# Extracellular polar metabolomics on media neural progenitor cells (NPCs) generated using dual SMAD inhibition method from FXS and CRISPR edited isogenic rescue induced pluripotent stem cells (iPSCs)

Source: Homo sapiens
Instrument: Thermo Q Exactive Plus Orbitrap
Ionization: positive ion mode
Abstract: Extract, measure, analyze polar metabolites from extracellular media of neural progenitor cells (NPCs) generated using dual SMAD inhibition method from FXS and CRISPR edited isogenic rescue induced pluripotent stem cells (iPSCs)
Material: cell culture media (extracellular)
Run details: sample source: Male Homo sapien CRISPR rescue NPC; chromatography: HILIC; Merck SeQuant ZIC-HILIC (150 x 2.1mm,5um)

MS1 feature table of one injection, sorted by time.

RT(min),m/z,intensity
4.43,204.087,1.5e5
4.43,258.073,1.1e5
4.46,90.055,2.8e5
4.46,227.102,8.7e4
4.46,257.149,5.7e4
4.46,245.113,5.1e4
4.48,184.097,3.2e5
4.48,160.097,1.9e5
4.48,217.118,1.3e5
4.48,200.092,1.1e5
4.50,143.154,3.1e5
4.50,91.055,2.5e5
4.50,118.082,1.4e5
4.50,143.118,1.3e5
4.50,176.875,1.2e5
4.50,220.107,1.0e5
4.50,160.901,7.3e4
4.50,264.081,6.5e4
4.50,221.115,6.1e4
4.53,137.065,4.9e5
4.53,310.128,1.4e5
4.53,105.074,9.4e4
4.53,82.066,6.7e4
4.55,154.097,1.6e5
4.55,222.122,1.4e5
4.55,152.057,1.2e5
4.55,134.117,1.1e5
4.55,149.082,1.1e5
4.58,146.117,3.4e5
4.58,116.107,1.6e5
4.58,140.070,1.2e5
4.58,85.040,6.2e4
4.60,310.248,5.1e5
4.60,328.138,2.2e5
4.60,164.082,8.2e4
4.60,168.076,6.9e4
4.60,183.077,6.5e4
4.60,103.087,6.2e4
4.60,207.087,6.0e4
4.60,127.039,5.9e4
4.60,312.165,5.7e4
4.60,181.133,5.4e4
4.62,139.086,3.1e5
4.62,136.087,2.1e5
4.62,175.144,1.5e5
4.62,203.110,1.3e5
4.62,116.144,9.5e4
4.62,177.066,7.1e4
4.62,221.092,6.2e4
4.62,231.084,6.0e4
4.62,140.126,5.8e4
4.62,206.092,5.6e4
4.65,258.170,2.1e5
4.65,112.040,1.8e5
4.65,163.098,1.5e5
4.65,180.088,7.1e4
4.65,207.124,7.1e4
4.65,100.040,6.9e4
4.65,130.106,6.7e4
4.67,178.072,1.2e5
4.67,141.051,1.0e5
4.67,168.149,8.8e4
4.67,281.116,7.1e4
4.70,118.065,5.0e5
4.70,283.122,3.1e5
4.70,155.081,2.5e5
4.70,152.022,1.5e5
4.70,137.082,1.5e5
4.70,118.090,1.5e5
4.70,148.087,1.4e5
4.70,154.086,1.2e5
4.70,136.048,1.2e5
4.70,211.137,1.0e5
4.70,182.092,9.4e4
4.70,89.071,8.6e4
4.70,137.107,7.7e4
4.70,187.144,7.1e4
4.72,137.071,2.5e5
4.72,211.107,1.6e5
4.72,98.060,1.4e5
4.72,214.064,1.4e5
4.72,112.076,1.2e5
4.72,142.106,9.6e4
4.72,208.133,9.0e4
4.72,117.066,8.9e4
4.72,267.077,8.9e4
4.72,136.076,8.3e4
4.72,213.159,8.1e4
4.74,131.049,4.8e5
4.74,153.102,2.4e5
4.74,164.092,1.8e5
4.74,241.154,1.6e5
4.74,118.082,1.4e5
4.74,275.075,1.4e5
4.74,175.119,1.1e5
4.74,236.072,1.0e5
4.74,114.128,9.7e4
4.74,209.095,7.1e4
4.77,86.060,4.7e5
4.77,162.112,4.4e5
